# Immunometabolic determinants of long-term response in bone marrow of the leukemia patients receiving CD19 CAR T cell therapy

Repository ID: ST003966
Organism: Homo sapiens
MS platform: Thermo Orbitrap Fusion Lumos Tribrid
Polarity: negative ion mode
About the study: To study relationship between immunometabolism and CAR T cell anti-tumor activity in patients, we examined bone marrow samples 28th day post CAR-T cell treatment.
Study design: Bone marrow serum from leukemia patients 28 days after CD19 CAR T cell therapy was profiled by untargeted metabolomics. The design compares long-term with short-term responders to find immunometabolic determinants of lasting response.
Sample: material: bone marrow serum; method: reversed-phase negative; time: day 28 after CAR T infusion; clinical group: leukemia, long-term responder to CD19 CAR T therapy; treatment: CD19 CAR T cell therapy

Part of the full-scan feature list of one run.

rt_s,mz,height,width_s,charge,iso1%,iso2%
28,101.941,6.4e5,44,1,6,-
28,233.931,6.2e5,47,-,-,-
28,118.927,3.3e5,36,-,-,-
28,378.778,2.9e5,36,-,-,-
28,329.839,2.0e5,36,-,-,-
28,114.934,5.0e5,40,-,-,-
28,121.044,3.0e5,52,-,-,-
30,206.973,5.9e5,41,-,-,-
30,313.869,2.1e5,42,-,-,-
30,236.929,4.2e5,47,-,-,-
31,135.902,4.8e5,42,-,-,-
31,125.873,3.2e5,36,-,-,-
31,356.831,3.1e5,39,-,-,-
32,100.934,9.5e5,37,-,-,-
32,215.868,7.6e5,39,-,-,-
32,119.908,3.0e5,32,-,-,-
32,163.897,2.3e5,32,-,-,-
32,237.930,1.7e5,46,-,-,-
32,144.924,8.4e5,45,-,-,-
32,257.914,1.8e5,45,-,-,-
33,116.933,1.9e5,10,-,-,-
36,134.895,4.5e5,32,-,-,-
36,157.863,2.0e5,36,-,-,-
36,127.870,1.8e5,36,-,-,-
37,117.929,1.2e6,18,-,-,-
37,315.864,1.1e6,41,1,10,7
37,196.941,7.9e5,51,-,-,-
37,114.952,7.5e5,31,-,-,-
37,197.940,7.4e5,51,-,-,-
37,224.861,5.9e5,40,-,-,-
37,200.933,5.7e5,51,-,-,-
37,205.840,5.3e5,25,-,-,-
37,207.837,4.8e5,25,-,-,-
37,142.947,4.3e5,51,-,-,-
37,383.852,3.3e5,36,-,-,-
37,171.941,2.1e5,49,-,-,-
37,287.869,2.0e5,39,-,-,-
37,209.834,1.6e5,24,-,-,-
39,116.947,1.8e5,51,-,-,-
41,172.937,1.2e6,50,-,-,-
41,217.866,4.7e5,39,-,-,-
41,248.919,4.6e5,43,-,-,-
43,202.913,2.8e5,43,-,-,-
43,154.947,2.8e5,51,-,-,-
44,188.908,2.9e5,42,-,-,-
46,199.936,4.6e5,50,-,-,-
46,278.874,2.4e5,42,1,18,-
46,389.864,2.0e5,39,-,-,-
47,151.071,5.8e5,53,-,-,-
47,152.117,2.1e5,52,-,-,-
48,229.874,2.7e5,44,-,-,-
49,148.950,5.9e5,5,1,11,-
49,304.909,3.8e5,5,1,22,-
49,405.864,2.2e5,4,1,20,-
49,219.846,1.7e5,29,-,-,-
50,246.960,3.9e5,5,-,-,-
50,429.845,3.7e5,5,1,30,22
50,353.883,1.9e5,5,-,-,-
50,316.894,1.9e5,5,1,31,28
50,322.941,1.8e5,4,-,-,-
50,230.909,6.0e5,5,1,22,17
50,466.834,4.3e5,5,1,23,16
51,312.917,1.2e6,5,1,22,21
51,288.936,1.1e6,5,1,15,14
51,386.939,6.7e5,4,1,41,37
51,389.886,6.6e5,4,1,34,29
51,402.917,3.9e5,4,-,-,-
51,262.930,3.5e5,4,1,29,58
51,306.909,3.4e5,5,1,19,43
51,328.894,2.6e5,5,-,-,-
51,352.897,2.4e5,4,-,-,-
51,150.947,2.3e5,5,-,-,-
51,286.918,2.0e5,5,1,20,23
51,503.867,1.8e5,4,1,48,48
51,338.842,1.7e5,5,-,-,-
52,184.903,1.7e5,5,-,-,-
52,457.874,3.3e5,5,1,35,-
52,146.961,2.4e5,7,-,-,-
53,343.894,5.4e5,5,-,-,-
53,340.946,4.6e5,4,1,32,27
53,380.904,3.9e5,5,1,23,16
53,448.892,2.7e5,2,-,-,-
53,410.932,2.3e5,2,-,-,-
53,356.924,2.2e5,4,-,-,-
53,303.913,2.2e5,10,-,-,-
53,525.861,1.8e5,2,-,-,-
53,408.934,7.1e5,2,-,-,-
53,132.923,7.1e5,33,-,-,-
53,476.921,6.4e5,2,-,-,-
53,544.909,6.0e5,2,-,-,-
53,411.881,4.8e5,2,-,-,-
53,242.944,4.3e5,3,-,-,-
53,584.868,3.8e5,2,-,-,-
53,479.868,3.0e5,2,-,-,-
53,184.916,2.7e5,2,-,-,-
53,310.931,2.5e5,3,-,-,-
53,352.911,2.3e5,2,-,-,-
53,488.829,2.0e5,2,-,-,-
53,266.924,2.0e5,3,-,-,-
54,371.901,1.2e6,4,-,-,-
54,507.876,1.2e6,4,-,-,-
54,538.874,1.1e6,3,-,-,-
54,470.886,9.7e5,2,-,-,-
54,402.899,9.6e5,3,-,-,-
54,575.863,6.8e5,4,-,-,-
54,342.873,6.3e5,4,-,-,-
54,394.891,6.2e5,5,-,-,-
54,378.918,6.1e5,4,-,-,-
54,365.888,6.0e5,4,-,-,-
54,446.906,6.0e5,4,-,-,-
54,410.861,6.0e5,5,-,-,-
54,478.848,5.5e5,3,-,-,-
54,501.863,4.5e5,3,-,-,-
54,396.891,4.2e5,3,-,-,-
54,274.885,3.6e5,3,-,-,-
54,637.839,2.7e5,3,-,-,-
54,734.829,2.6e5,4,-,-,-
54,326.903,2.3e5,3,-,-,-
54,569.850,2.3e5,5,-,-,-
54,200.965,2.0e5,4,-,-,-
54,718.855,8.8e5,4,-,-,-
54,582.880,7.8e5,4,-,-,-
54,650.867,6.9e5,5,-,-,-
54,643.852,6.8e5,3,-,-,-
54,514.893,6.5e5,5,-,-,-
54,711.838,6.2e5,5,-,-,-
54,546.835,4.5e5,4,-,-,-
54,614.823,4.2e5,4,-,-,-
54,779.825,3.8e5,4,-,-,-
54,954.761,3.5e5,4,-,-,-
54,886.773,3.5e5,3,-,-,-
54,847.811,2.9e5,3,-,-,-
54,433.875,2.4e5,3,-,-,-
54,598.854,2.4e5,2,-,-,-
54,444.890,2.4e5,2,-,-,-
54,462.878,2.3e5,2,-,-,-
54,666.841,2.2e5,4,-,-,-
54,102.957,1.8e5,2,-,-,-
55,906.841,9.9e5,4,1,30,-
55,786.842,6.9e5,4,-,-,-
55,925.825,5.6e5,4,-,-,-
55,974.828,4.5e5,6,-,-,-
55,805.822,3.7e5,3,-,-,-
55,820.338,3.0e5,6,-,-,-
55,854.330,3.0e5,5,-,-,-
55,752.350,3.0e5,2,-,-,-
55,786.344,2.8e5,5,-,-,-
55,852.816,2.3e5,2,-,-,-
55,990.804,2.2e5,4,-,-,-
56,917.838,8.5e5,5,2,64,-
56,755.857,7.4e5,4,-,-,-
56,1061.800,5.1e5,4,1,53,-
56,993.813,4.4e5,4,-,-,-
56,1095.794,3.5e5,4,-,-,-
56,952.333,3.5e5,4,-,-,-
56,858.339,3.0e5,3,2,144,-
56,1054.315,2.9e5,2,-,-,-
56,1129.788,2.7e5,4,-,-,-
56,888.325,2.6e5,4,-,-,-
56,922.318,2.6e5,3,2,146,-
56,178.295,1.2e6,3,-,-,-
56,1019.819,9.6e5,5,-,-,-
56,823.845,8.8e5,5,1,29,-
56,857.838,8.2e5,4,1,52,-
56,789.851,7.9e5,5,1,47,-
56,816.359,7.0e5,4,2,86,-
56,1053.812,6.3e5,4,-,-,-
56,721.864,6.3e5,5,1,57,-
56,959.819,6.2e5,4,-,-,-
56,854.829,6.1e5,5,-,-,-
56,782.365,6.0e5,4,2,83,-
56,985.825,5.8e5,4,2,70,-
56,748.371,5.5e5,4,2,111,-
56,891.832,5.4e5,5,2,60,-
56,878.945,4.5e5,5,-,-,-
56,1027.807,4.4e5,4,-,-,-
56,714.378,4.2e5,5,2,70,-
56,1121.799,4.2e5,4,-,-,-
56,1020.322,3.9e5,2,-,-,-
56,824.346,3.8e5,3,2,67,-
56,687.870,3.7e5,4,-,-,-
56,790.352,3.6e5,4,2,101,-
56,865.825,3.4e5,4,-,-,-
56,711.873,3.1e5,5,-,-,-
56,926.327,3.1e5,3,2,122,-
56,831.831,3.0e5,5,-,-,-
56,645.889,2.9e5,3,-,-,-
56,960.321,2.4e5,3,-,-,-
56,899.819,2.0e5,5,-,-,-
56,771.829,2.0e5,4,-,-,-
57,951.832,8.9e5,5,-,-,-
57,850.352,6.3e5,4,2,85,-
57,679.883,6.3e5,4,2,54,-
57,813.854,4.1e5,6,-,-,-
57,937.883,4.0e5,5,-,-,-
57,1223.780,3.7e5,5,-,-,-
57,1178.789,3.0e5,3,-,-,-
57,471.020,2.6e5,5,-,-,-
57,873.810,2.0e5,4,-,-,-
57,314.933,7.4e5,5,-,-,-
